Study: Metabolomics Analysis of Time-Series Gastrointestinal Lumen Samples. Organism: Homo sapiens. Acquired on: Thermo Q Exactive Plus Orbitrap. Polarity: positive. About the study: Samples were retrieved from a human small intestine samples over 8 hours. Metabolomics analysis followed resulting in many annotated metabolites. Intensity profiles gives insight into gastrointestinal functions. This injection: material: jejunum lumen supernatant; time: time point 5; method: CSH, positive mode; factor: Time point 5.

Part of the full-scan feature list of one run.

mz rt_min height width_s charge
226.952 4.26 1.3e6 98 -
429.242 4.26 7.5e5 12 1
141.001 4.32 5.0e6 8 1
149.024 4.32 1.4e6 4 -
214.086 4.32 2.6e6 5 -
479.373 4.34 2.5e7 4 1
474.417 4.34 1.2e7 3 1
502.448 4.34 5.5e6 3 1
141.001 4.34 4.6e6 7 1
257.212 4.34 3.5e6 3 1
439.380 4.34 3.2e6 3 1
558.511 4.34 1.6e6 3 1
547.360 4.34 1.4e6 4 1
544.496 4.34 1.2e6 3 1
457.390 4.34 8.5e5 3 1
935.756 4.35 6.8e6 3 1
495.346 4.35 1.7e6 4 1
149.024 4.35 1.7e6 16 -
780.557 4.35 1.4e6 3 1
754.541 4.45 8.0e5 4 1
730.541 4.53 2.7e6 4 1
736.536 4.55 2.0e6 4 1
714.554 4.55 1.5e6 3 1
141.001 4.56 4.7e6 10 -
553.392 4.60 1.7e6 3 1
531.410 4.60 1.4e6 3 1
780.557 4.64 1.2e7 4 1
141.001 4.65 4.8e6 6 -
806.573 4.65 2.7e6 4 1
802.539 4.65 1.5e6 3 1
149.024 4.69 1.2e6 4 -
804.554 4.73 1.0e6 5 1
782.572 4.74 8.7e6 4 1
141.001 4.77 4.9e6 7 -
149.024 4.77 1.3e6 6 -
756.557 4.81 9.6e6 5 1
778.539 4.81 1.2e6 4 1
744.557 4.83 1.6e6 5 1
703.577 4.83 1.4e6 5 1
828.555 4.88 9.0e6 3 1
149.024 4.88 1.7e6 3 -
896.543 4.88 1.4e6 4 1
376.397 4.89 1.9e6 2 1
806.573 4.90 1.0e8 3 1
782.573 4.90 9.7e6 3 1
141.001 4.90 4.7e6 6 -
201.639 4.90 1.1e6 3 2
706.541 4.90 1.0e7 3 1
716.570 4.90 1.5e6 4 1
770.573 4.90 1.4e6 5 1
738.552 4.90 7.9e5 4 1
369.353 4.94 7.0e6 5 1
832.589 4.94 4.7e6 3 1
603.537 4.95 8.3e5 2 1
732.557 4.99 1.9e7 7 1
414.271 4.99 1.0e6 4 1
754.539 5.00 1.9e6 5 1
141.001 5.03 4.9e6 9 -
805.056 5.03 1.6e6 4 1
782.572 5.04 1.3e8 4 1
804.554 5.04 1.8e7 4 1
872.542 5.04 3.0e6 4 1
195.639 5.04 1.4e6 3 2
1586.119 5.04 8.9e5 3 1
195.645 5.04 8.8e5 3 -
820.528 5.04 7.8e5 4 1
141.001 5.07 5.4e6 7 -
830.570 5.08 1.2e6 4 1
635.467 5.09 8.6e5 2 1
848.542 5.10 2.1e6 7 1
780.554 5.10 1.8e7 6 1
808.588 5.10 1.0e7 5 1
781.055 5.10 2.0e6 4 1
758.572 5.11 3.0e8 5 1
189.639 5.11 3.1e6 5 2
630.511 5.11 2.5e6 3 1
189.890 5.11 1.4e6 5 -
1538.119 5.11 1.4e6 5 1
189.645 5.12 2.0e6 4 -
1139.852 5.12 1.1e6 4 1
189.896 5.12 9.2e5 5 -
1516.137 5.13 2.9e6 4 1
769.563 5.13 1.2e6 5 2
184.074 5.13 1.2e6 4 -
717.593 5.14 9.2e7 5 1
1475.158 5.14 1.7e6 4 1
1497.140 5.14 1.2e6 4 1
1138.849 5.14 1.0e6 4 2
762.583 5.14 1.0e6 5 -
179.395 5.14 9.4e5 5 -
758.677 5.14 8.5e5 4 -
739.575 5.16 1.3e7 5 1
536.167 5.16 3.5e6 4 1
760.064 5.16 1.5e6 5 1
806.570 5.19 3.3e6 5 1
141.001 5.20 4.8e6 7 1
784.588 5.30 2.8e7 4 1
806.570 5.30 4.5e6 4 1
746.572 5.30 2.4e6 4 1
874.558 5.30 1.1e6 4 1
